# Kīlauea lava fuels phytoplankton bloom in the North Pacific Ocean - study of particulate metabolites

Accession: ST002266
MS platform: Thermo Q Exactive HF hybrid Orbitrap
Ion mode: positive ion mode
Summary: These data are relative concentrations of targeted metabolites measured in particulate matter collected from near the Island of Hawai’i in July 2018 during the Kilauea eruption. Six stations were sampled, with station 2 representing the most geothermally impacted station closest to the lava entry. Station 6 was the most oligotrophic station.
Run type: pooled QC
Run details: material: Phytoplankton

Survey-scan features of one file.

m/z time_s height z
186.1854 63 6.8e4 -
209.1539 63 6.3e4 -
159.0277 64 5.8e5 -
146.1540 64 4.3e5 -
182.1038 64 2.1e5 -
138.0430 64 1.7e5 -
190.0336 64 1.4e5 -
196.0472 64 1.0e5 -
231.0841 64 5.2e5 -
152.1282 64 3.2e5 -
184.0466 64 2.7e5 -
135.1017 64 2.6e5 -
114.9718 64 1.8e5 -
127.0504 64 1.8e5 -
203.0766 64 1.8e5 -
219.0541 64 1.7e5 -
117.0914 64 1.4e5 -
120.0660 64 1.2e5 -
123.1170 64 9.7e4 -
212.0232 64 8.7e4 -
209.1024 64 7.6e4 -
180.1596 64 7.0e4 -
277.1260 65 3.0e5 -
185.0421 65 2.0e5 -
121.0651 65 9.4e4 -
166.0725 65 8.5e4 -
262.9137 65 8.3e4 -
234.9471 65 7.5e4 -
171.1007 65 6.2e4 -
211.0618 65 5.5e4 -
181.1273 66 6.1e5 -
289.0841 66 3.7e5 -
306.0811 66 2.0e5 -
144.1384 66 1.1e5 -
144.0657 66 6.3e4 -
195.1018 66 5.4e4 -
112.0761 66 5.3e4 -
186.0388 66 3.7e5 -
219.1341 66 2.3e5 -
157.0420 66 2.3e5 -
217.1547 66 1.3e5 -
99.0142 66 8.0e4 -
276.1078 66 7.4e4 -
117.9548 66 5.7e4 -
189.1235 67 2.7e5 -
241.1048 67 1.6e5 -
294.1815 67 1.2e5 -
246.1449 67 9.4e4 -
173.1303 67 3.1e5 -
127.1250 67 2.8e5 -
163.0755 67 6.8e4 -
171.1014 67 6.7e4 -
260.9556 67 6.2e4 -
183.1383 67 5.8e4 -
101.0714 67 5.5e4 -
129.0525 67 5.2e4 -
148.5225 67 4.3e4 -
103.0547 68 4.2e5 -
206.1388 68 3.3e5 -
189.9592 68 1.9e5 -
149.0599 68 1.2e5 -
213.0776 68 8.3e4 -
107.0496 68 8.1e4 -
93.0704 68 8.0e4 -
249.9457 68 6.0e4 -
167.5486 68 5.0e4 -
127.0392 68 4.6e4 -
161.0962 68 4.4e4 -
117.0702 68 4.3e4 -
123.0555 68 4.3e4 -
232.9078 68 4.0e4 -
153.0911 69 1.5e5 -
196.0069 69 5.5e4 -
194.0098 69 5.3e4 -
237.9398 69 5.2e4 -
226.9516 69 5.1e4 -
223.0941 69 5.2e5 1
230.0595 69 4.3e5 -
183.1017 69 3.3e5 -
165.0913 69 2.8e5 -
260.1607 69 1.9e5 -
123.0807 69 1.3e5 -
147.0805 69 1.2e5 -
140.0682 69 8.8e4 -
213.2825 69 4.7e4 -
369.0506 69 4.5e4 -
210.0584 70 4.3e5 -
119.0859 70 1.9e5 -
162.0775 70 1.8e5 -
307.1265 70 1.0e5 -
200.1281 70 6.1e4 -
103.9561 70 4.6e4 -
167.0689 70 4.5e4 -
136.0619 70 5.1e5 -
246.1702 70 2.0e5 -
233.1496 70 1.4e5 -
143.0704 70 1.1e5 -
191.9563 70 6.5e4 -
140.5338 70 6.3e4 -
165.9831 70 4.9e4 -
